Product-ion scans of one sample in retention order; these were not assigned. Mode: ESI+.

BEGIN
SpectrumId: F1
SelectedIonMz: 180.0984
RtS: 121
168.0465(0.20)
141.1406(0.09)
138.0956(0.29)
121.0999(0.15)
121.0660(1.00)
118.0944(0.28)
117.0890(0.27)
105.0323(0.30)
97.1060(0.10)
END

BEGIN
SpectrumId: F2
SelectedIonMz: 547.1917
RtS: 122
545.2628(0.03)
435.0818(0.02)
387.0974(0.02)
365.1395(0.06)
339.1024(0.05)
338.1094(0.19)
338.0544(0.03)
337.1024(1.00)
337.0611(0.20)
261.1446(0.02)
261.1155(0.02)
244.1311(0.02)
243.0598(0.02)
234.0697(0.04)
233.0715(0.14)
217.0679(0.02)
216.0202(0.03)
202.1409(0.03)
189.0871(0.02)
160.0733(0.02)
113.0631(0.02)
84.0664(0.03)
END

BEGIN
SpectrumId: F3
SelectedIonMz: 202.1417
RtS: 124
202.1382(1.00)
186.1152(0.19)
185.0835(0.13)
184.1208(0.17)
183.1001(0.09)
179.0117(0.07)
175.1129(0.10)
168.0810(0.10)
167.0741(0.19)
166.1098(0.11)
166.0849(0.14)
164.1401(0.10)
157.1393(0.14)
156.1397(0.45)
156.1097(0.12)
155.0550(0.13)
149.0981(0.12)
139.1154(0.15)
109.0680(0.12)
99.0454(0.07)
93.0495(0.23)
87.0333(0.15)
END

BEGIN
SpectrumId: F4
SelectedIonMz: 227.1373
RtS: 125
227.1365(1.00)
211.0941(0.07)
211.0696(0.06)
209.1916(0.06)
209.0516(0.06)
208.1388(0.04)
199.1246(0.04)
194.9778(0.03)
190.0025(0.05)
183.1566(0.05)
183.1174(0.03)
181.0871(0.04)
167.0645(0.08)
166.0885(0.05)
158.9738(0.04)
156.9911(0.03)
153.1329(0.06)
153.1046(0.06)
150.1361(0.04)
127.0680(0.06)
111.1101(0.03)
108.0727(0.03)
END

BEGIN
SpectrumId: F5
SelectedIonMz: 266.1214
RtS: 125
264.1123(0.24)
249.1302(0.25)
248.1178(0.96)
247.1016(0.62)
247.0770(0.29)
240.1281(0.27)
228.1038(0.32)
190.0875(0.32)
186.9873(0.24)
183.0503(0.25)
166.0866(0.29)
163.0783(0.36)
155.0857(0.56)
151.0907(0.24)
147.0757(0.48)
130.0442(1.00)
129.0738(0.40)
121.0592(0.32)
115.0911(0.25)
114.0874(0.26)
114.0685(0.31)
91.0599(0.26)
END

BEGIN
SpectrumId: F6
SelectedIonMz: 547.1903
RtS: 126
494.1571(0.03)
435.1318(0.03)
383.1359(0.02)
357.1582(0.02)
339.1125(0.03)
338.1074(0.20)
337.1016(1.00)
337.0246(0.03)
271.1768(0.02)
261.0072(0.02)
233.1554(0.02)
233.0790(0.11)
231.0856(0.02)
204.0526(0.02)
END

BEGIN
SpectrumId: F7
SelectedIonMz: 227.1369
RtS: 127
227.1381(1.00)
221.0742(0.03)
221.0359(0.02)
210.1179(0.04)
209.1433(0.03)
209.1095(0.02)
209.0525(0.02)
207.0660(0.03)
191.1106(0.02)
186.1248(0.02)
184.1061(0.03)
181.1387(0.06)
181.0374(0.02)
168.0924(0.02)
160.9702(0.02)
149.0580(0.05)
149.0199(0.02)
148.9893(0.02)
126.0678(0.02)
112.0739(0.03)
95.0644(0.02)
86.1003(0.02)
END

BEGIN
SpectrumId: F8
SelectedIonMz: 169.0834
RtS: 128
169.0802(1.00)
151.0670(0.22)
151.0374(0.07)
141.0493(0.13)
125.1004(0.14)
125.0639(0.11)
123.0445(0.11)
114.0943(0.11)
107.0892(0.03)
105.0665(0.11)
99.0793(0.11)
97.0638(0.09)
82.0760(0.06)
END

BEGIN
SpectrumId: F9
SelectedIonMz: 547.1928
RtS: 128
529.1920(0.03)
528.1658(0.03)
494.1055(0.03)
480.2945(0.02)
349.1145(0.03)
347.0023(0.02)
339.1504(0.03)
339.1076(0.06)
338.1056(0.21)
338.0474(0.04)
337.1042(1.00)
337.0059(0.04)
320.1502(0.03)
309.1134(0.02)
284.1703(0.03)
281.0579(0.03)
250.1156(0.02)
248.1562(0.03)
234.0797(0.03)
234.0397(0.03)
233.0774(0.17)
232.1570(0.03)
END

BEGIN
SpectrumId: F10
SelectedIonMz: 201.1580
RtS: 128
184.1293(0.78)
183.1382(1.00)
182.1190(0.52)
174.0580(0.70)
160.0770(0.82)
155.1001(0.67)
155.0754(0.42)
140.0769(0.73)
138.0897(0.66)
110.0642(0.71)
105.0657(0.70)
105.0357(0.73)
103.1363(0.33)
100.0569(0.75)
END

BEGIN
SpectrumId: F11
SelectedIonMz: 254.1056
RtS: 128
248.0710(0.79)
242.0016(0.49)
238.1611(0.52)
238.1280(0.70)
237.1810(0.49)
237.0888(0.71)
234.1101(1.00)
220.1193(0.53)
219.1003(0.64)
208.1577(0.52)
207.1382(0.70)
196.0890(0.68)
195.0832(0.86)
194.9963(0.94)
191.0857(0.69)
181.0013(0.78)
176.1086(0.75)
176.0686(0.68)
163.0484(0.48)
133.0588(0.70)
112.0842(0.75)
105.0317(0.44)
END

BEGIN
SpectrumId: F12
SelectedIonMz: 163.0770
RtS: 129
163.0759(1.00)
131.0187(0.08)
129.0930(0.07)
122.0568(0.06)
117.0497(0.09)
105.0348(0.11)
102.0203(0.04)
END

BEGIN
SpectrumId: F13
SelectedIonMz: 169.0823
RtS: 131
169.0789(1.00)
151.0494(0.32)
123.0823(0.63)
123.0456(0.61)
99.0457(0.35)
END

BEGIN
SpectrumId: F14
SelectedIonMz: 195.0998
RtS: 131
179.1055(0.45)
179.0295(0.55)
177.0649(0.86)
142.0844(0.43)
125.0653(1.00)
119.0343(0.89)
END

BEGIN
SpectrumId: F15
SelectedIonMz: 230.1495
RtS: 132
230.1506(1.00)
228.1665(0.06)
214.1031(0.05)
211.1580(0.03)
211.0934(0.06)
197.0068(0.03)
196.1059(0.03)
193.0657(0.03)
184.1058(0.03)
178.0108(0.04)
173.0665(0.04)
172.1275(0.03)
169.0312(0.04)
160.9882(0.03)
153.0926(0.03)
144.1027(0.03)
128.1072(0.04)
105.0318(0.05)
99.0463(0.03)
95.0497(0.07)
89.0608(0.03)
86.0941(0.06)
END

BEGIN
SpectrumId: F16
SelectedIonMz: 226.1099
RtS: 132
211.0833(0.42)
209.1874(0.91)
209.1576(0.73)
209.1235(0.63)
208.1474(0.69)
208.0947(0.61)
203.0578(0.82)
200.0935(0.48)
197.1893(0.31)
191.1020(0.68)
185.1225(0.59)
184.1084(0.96)
176.0705(0.53)
167.1212(0.37)
166.0047(0.78)
162.0944(0.46)
149.0588(1.00)
137.0874(0.94)
121.0644(0.60)
119.0769(0.23)
112.0731(0.71)
END

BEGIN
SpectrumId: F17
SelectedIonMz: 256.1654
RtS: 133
256.1684(1.00)
252.0889(0.05)
239.1250(0.04)
238.1537(0.26)
237.2175(0.05)
237.1509(0.04)
237.1236(0.04)
215.0164(0.04)
201.1215(0.05)
193.1272(0.04)
192.1048(0.04)
183.1035(0.08)
181.0890(0.04)
175.0979(0.05)
165.0967(0.09)
156.9931(0.05)
154.0883(0.05)
153.1352(0.04)
149.0610(0.04)
137.0549(0.05)
129.0928(0.05)
112.0708(0.05)
END

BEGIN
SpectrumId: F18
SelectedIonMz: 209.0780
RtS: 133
209.0764(1.00)
198.9360(0.03)
197.0555(0.01)
194.0602(0.05)
193.1323(0.02)
191.1104(0.01)
191.0665(0.03)
190.1242(0.22)
190.0714(0.02)
181.0664(0.03)
174.0179(0.04)
164.1124(0.04)
153.0777(0.02)
149.1450(0.01)
149.0606(0.15)
119.0870(0.02)
105.0285(0.04)
97.0416(0.03)
87.0419(0.03)
END

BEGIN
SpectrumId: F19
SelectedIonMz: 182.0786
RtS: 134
182.0778(1.00)
166.0854(0.08)
165.1340(0.09)
164.1093(0.06)
164.0917(0.09)
163.1130(0.06)
163.0728(0.15)
163.0500(0.05)
159.9791(0.08)
159.9618(0.18)
139.0773(0.08)
135.0558(0.06)
133.0156(0.08)
123.0828(0.08)
113.0215(0.03)
112.1120(0.02)
95.9736(0.08)
91.0577(0.07)
END

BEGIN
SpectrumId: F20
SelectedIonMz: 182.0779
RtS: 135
182.0815(1.00)
165.0844(0.22)
164.0728(0.27)
163.0812(0.52)
159.9712(0.27)
157.9865(0.32)
153.0907(0.28)
141.9488(0.21)
135.1166(0.24)
135.0813(0.25)
109.0998(0.20)
99.0406(0.29)
97.9723(0.22)
END

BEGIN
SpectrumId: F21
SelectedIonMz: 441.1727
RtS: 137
441.1698(1.00)
439.1994(0.04)
420.2128(0.03)
320.1497(0.03)
283.0884(0.03)
279.1227(0.04)
269.1378(0.04)
268.0948(0.03)
267.0437(0.03)
233.0801(0.12)
230.0987(0.03)
219.1480(0.03)
215.1374(0.04)
204.0316(0.03)
201.0342(0.03)
200.1054(0.03)
199.0928(0.03)
195.0382(0.03)
175.1029(0.03)
171.1147(0.03)
170.1010(0.03)
170.0586(0.03)
END

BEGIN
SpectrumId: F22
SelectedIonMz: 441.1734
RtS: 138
441.1756(1.00)
424.2263(0.08)
398.1845(0.08)
395.1067(0.08)
356.0869(0.08)
319.1251(0.08)
286.0515(0.11)
269.1414(0.10)
260.0339(0.08)
244.1104(0.08)
243.0547(0.09)
233.0750(0.28)
233.0434(0.11)
227.0734(0.10)
224.0993(0.08)
223.1176(0.08)
214.0681(0.10)
205.1271(0.12)
184.0725(0.08)
163.0745(0.09)
149.0573(0.08)
129.1032(0.10)
END

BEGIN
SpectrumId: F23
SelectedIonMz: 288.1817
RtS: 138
286.1395(0.34)
285.1735(0.28)
270.1560(0.24)
270.0254(0.25)
259.1122(0.31)
257.1017(0.26)
254.0779(0.30)
243.1667(0.52)
242.1654(1.00)
242.0869(0.29)
230.1350(0.58)
224.1640(0.48)
209.1470(0.34)
198.1223(0.28)
189.1275(0.34)
184.1323(0.45)
184.1150(0.23)
170.1049(0.33)
156.1032(0.22)
138.0937(0.32)
129.1080(0.22)
86.1001(0.38)
END

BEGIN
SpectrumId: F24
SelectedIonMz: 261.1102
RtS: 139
243.1686(0.26)
243.1271(0.28)
242.1782(0.20)
242.0496(0.20)
237.0442(0.25)
231.0957(0.20)
214.1483(0.38)
214.1222(0.23)
214.0809(0.28)
197.1192(0.20)
196.0945(0.21)
189.0485(0.19)
188.0676(0.27)
187.0940(0.18)
184.1390(0.19)
169.0886(0.28)
168.1808(0.23)
168.0831(0.24)
166.1277(0.21)
146.0388(1.00)
146.0112(0.32)
100.0414(0.66)
END

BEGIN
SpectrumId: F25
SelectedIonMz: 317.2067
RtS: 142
317.2045(1.00)
315.2048(0.05)
315.1208(0.02)
301.1625(0.03)
301.1397(0.03)
300.1814(0.04)
299.1982(0.07)
283.1527(0.04)
282.1425(0.02)
255.1564(0.03)
254.1758(0.10)
209.0811(0.04)
158.0432(0.02)
150.0624(0.23)
149.0588(0.84)
135.0373(0.03)
132.0364(0.03)
130.0871(0.07)
110.0606(0.03)
105.0319(0.11)
85.0828(0.02)
84.0765(0.08)
END

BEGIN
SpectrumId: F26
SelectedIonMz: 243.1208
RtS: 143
243.1205(0.82)
241.0321(0.16)
226.1177(0.33)
225.1491(0.25)
215.1201(1.00)
207.1429(0.27)
197.1305(0.18)
195.1415(0.24)
187.1189(0.42)
180.0969(0.20)
171.0894(0.17)
166.1017(0.19)
152.0676(0.16)
151.1070(0.16)
143.1080(0.24)
139.1010(0.22)
132.0556(0.16)
129.0646(0.16)
99.0397(0.16)
96.0957(0.24)
95.0877(0.16)
93.0704(0.21)
END

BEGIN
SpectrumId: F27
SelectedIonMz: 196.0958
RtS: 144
183.0167(0.49)
179.0692(1.00)
178.0928(0.47)
161.0996(0.71)
127.0667(0.28)
125.0473(0.87)
111.0878(0.74)
107.0510(0.60)
107.0386(0.75)
105.0349(0.63)
END

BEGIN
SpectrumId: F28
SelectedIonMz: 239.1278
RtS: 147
227.0349(0.17)
223.1262(0.15)
221.1083(0.23)
220.1018(0.16)
217.0170(0.12)
211.1431(0.20)
207.1597(0.12)
207.0695(0.23)
195.1204(0.11)
193.0542(0.12)
192.1475(0.16)
191.0751(0.26)
178.1244(0.18)
171.0826(0.13)
164.0847(0.20)
163.0774(1.00)
162.0585(0.16)
153.0911(0.19)
143.1117(0.31)
127.1091(0.21)
117.0916(0.14)
114.0648(0.19)
END

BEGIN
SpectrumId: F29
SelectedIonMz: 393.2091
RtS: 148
393.2036(1.00)
391.2078(0.12)
361.0349(0.09)
360.1582(0.09)
345.2256(0.09)
329.1956(0.09)
309.0744(0.11)
279.1457(0.17)
239.1556(0.09)
229.0747(0.10)
205.0395(0.08)
200.1293(0.10)
190.0063(0.09)
189.1190(0.09)
185.1177(0.11)
184.1286(0.09)
183.0612(0.13)
173.1306(0.09)
170.0337(0.09)
167.0729(0.09)
158.0893(0.08)
105.0709(0.14)
END

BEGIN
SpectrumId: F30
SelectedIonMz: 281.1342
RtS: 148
281.1381(1.00)
279.1341(0.08)
265.1431(0.10)
264.2478(0.05)
263.2379(0.08)
263.1881(0.05)
262.1371(0.08)
251.0850(0.06)
247.2432(0.06)
245.2232(0.05)
244.1441(0.05)
219.0995(0.05)
188.0794(0.06)
180.1082(0.05)
167.1376(0.05)
137.0439(0.05)
131.0434(0.06)
114.0683(0.05)
112.0562(0.05)
111.0839(0.05)
95.0865(0.08)
81.0718(0.05)
END

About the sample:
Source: Homo sapiens
Acquired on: maXis
Preparation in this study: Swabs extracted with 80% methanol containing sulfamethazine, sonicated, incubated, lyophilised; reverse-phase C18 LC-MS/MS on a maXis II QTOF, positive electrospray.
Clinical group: deceased
Method: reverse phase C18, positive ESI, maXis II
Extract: 80% methanol
Material: skin swab
Treatment: decomposition of donor body outdoors
Title: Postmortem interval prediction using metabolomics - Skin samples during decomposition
